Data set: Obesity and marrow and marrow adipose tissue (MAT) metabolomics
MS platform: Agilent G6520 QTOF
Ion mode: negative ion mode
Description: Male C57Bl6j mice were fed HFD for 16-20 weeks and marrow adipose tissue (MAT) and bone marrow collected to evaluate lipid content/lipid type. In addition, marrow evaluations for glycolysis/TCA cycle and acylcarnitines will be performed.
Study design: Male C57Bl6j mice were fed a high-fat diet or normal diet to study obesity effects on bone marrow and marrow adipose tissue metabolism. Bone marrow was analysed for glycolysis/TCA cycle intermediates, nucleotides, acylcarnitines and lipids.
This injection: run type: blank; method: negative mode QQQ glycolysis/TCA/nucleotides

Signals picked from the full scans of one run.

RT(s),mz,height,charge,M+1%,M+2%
1667,420.2,4.2e2,-,-,-
1668,233.1,5.2e2,-,-,-
1668,445.2,4.5e2,-,-,-
1668,130.1,3.6e2,-,-,-
1669,458.2,3.4e2,-,-,-
1669,468.2,3.3e2,-,-,-
1670,326.0,4.4e2,-,-,-
1670,131.0,4.3e2,-,-,-
1672,251.0,4.0e2,-,-,-
1672,401.2,3.2e2,-,-,-
1673,527.3,5.3e2,-,-,-
1673,136.9,4.6e2,-,-,-
1674,261.0,4.0e2,-,-,-
1674,312.2,3.1e2,-,-,-
1675,211.9,4.5e2,-,-,-
1675,511.3,3.6e2,-,-,-
1675,500.3,2.9e2,-,-,-
1676,415.2,3.1e2,-,-,-
1677,235.9,4.1e2,-,-,-
1677,422.2,3.5e2,-,-,-
1677,329.0,3.3e2,-,-,-
1677,353.9,3.0e2,-,-,-
1678,476.3,3.7e2,-,-,-
1678,544.3,3.5e2,-,-,-
1678,545.3,3.5e2,-,-,-
1678,727.4,3.4e2,-,-,-
1678,475.8,3.2e2,-,-,-
1679,288.1,4.0e2,-,-,-
1680,329.1,4.9e2,-,-,-
1681,289.1,4.4e2,-,-,-
1681,408.3,3.9e2,-,-,-
1681,248.0,3.6e2,-,-,-
1681,432.3,2.4e2,-,-,-
1682,490.8,4.6e2,-,-,-
1682,546.3,3.9e2,-,-,-
1682,368.9,3.5e2,-,-,-
1682,471.3,3.5e2,-,-,-
1683,275.0,2.8e2,-,-,-
1684,208.1,2.9e2,-,-,-
1684,112.1,2.8e2,-,-,-
1685,297.1,4.3e2,-,-,-
1685,444.9,3.7e2,-,-,-
1685,543.3,3.3e2,-,-,-
1686,341.0,4.3e2,-,-,-
1686,276.9,4.2e2,-,-,-
1686,287.1,2.7e2,-,-,-
1687,381.0,5.7e2,-,-,-
1687,405.0,3.3e2,-,-,-
1687,699.4,2.8e2,-,-,-
1688,445.2,4.6e2,-,-,-
1688,136.9,4.2e2,-,-,-
1688,460.2,4.1e2,-,-,-
1688,579.3,3.9e2,-,-,-
1689,477.3,4.7e2,-,-,-
1690,171.1,4.9e2,-,-,-
1690,458.2,4.4e2,-,-,-
1691,445.2,4.1e2,-,-,-
1693,331.9,3.1e2,-,-,-
1694,514.3,4.1e2,-,-,-
1695,345.1,5.5e2,-,-,-
1695,261.0,4.9e2,-,-,-
1695,350.9,3.2e2,-,-,-
1697,288.1,3.6e2,-,-,-
1697,208.1,3.4e2,-,-,-
1697,475.3,2.7e2,-,-,-
1697,408.3,2.5e2,-,-,-
1698,365.2,3.1e2,-,-,-
1699,329.1,4.2e2,-,-,-
1699,357.0,3.7e2,-,-,-
1699,372.1,3.4e2,-,-,-
1699,249.1,3.2e2,-,-,-
1699,665.3,2.7e2,-,-,-
1700,591.3,3.0e2,-,-,-
1702,214.9,3.4e2,-,-,-
1702,347.1,3.1e2,-,-,-
1702,291.1,3.1e2,-,-,-
1703,506.3,2.7e2,-,-,-
1705,199.1,3.4e2,-,-,-
1707,368.9,3.7e2,-,-,-
1707,664.3,3.1e2,-,-,-
1707,435.3,2.6e2,-,-,-
1708,293.2,4.8e2,-,-,-
1710,211.9,4.7e2,-,-,-
1710,277.0,4.6e2,-,-,-
1710,235.9,4.4e2,-,-,-
1710,546.3,3.6e2,-,-,-
1711,458.2,5.0e2,-,-,-
1712,353.9,4.1e2,-,-,-
1712,697.3,3.2e2,-,-,-
1712,415.2,2.8e2,-,-,-
1713,527.3,3.8e2,-,-,-
1713,329.1,3.8e2,-,-,-
1713,665.3,2.3e2,-,-,-
1714,251.0,3.5e2,-,-,-
1714,209.1,2.8e2,-,-,-
1715,519.3,3.0e2,-,-,-
1715,249.1,2.9e2,-,-,-
1716,543.3,3.7e2,-,-,-
1716,332.0,3.3e2,-,-,-
1716,339.2,2.8e2,-,-,-
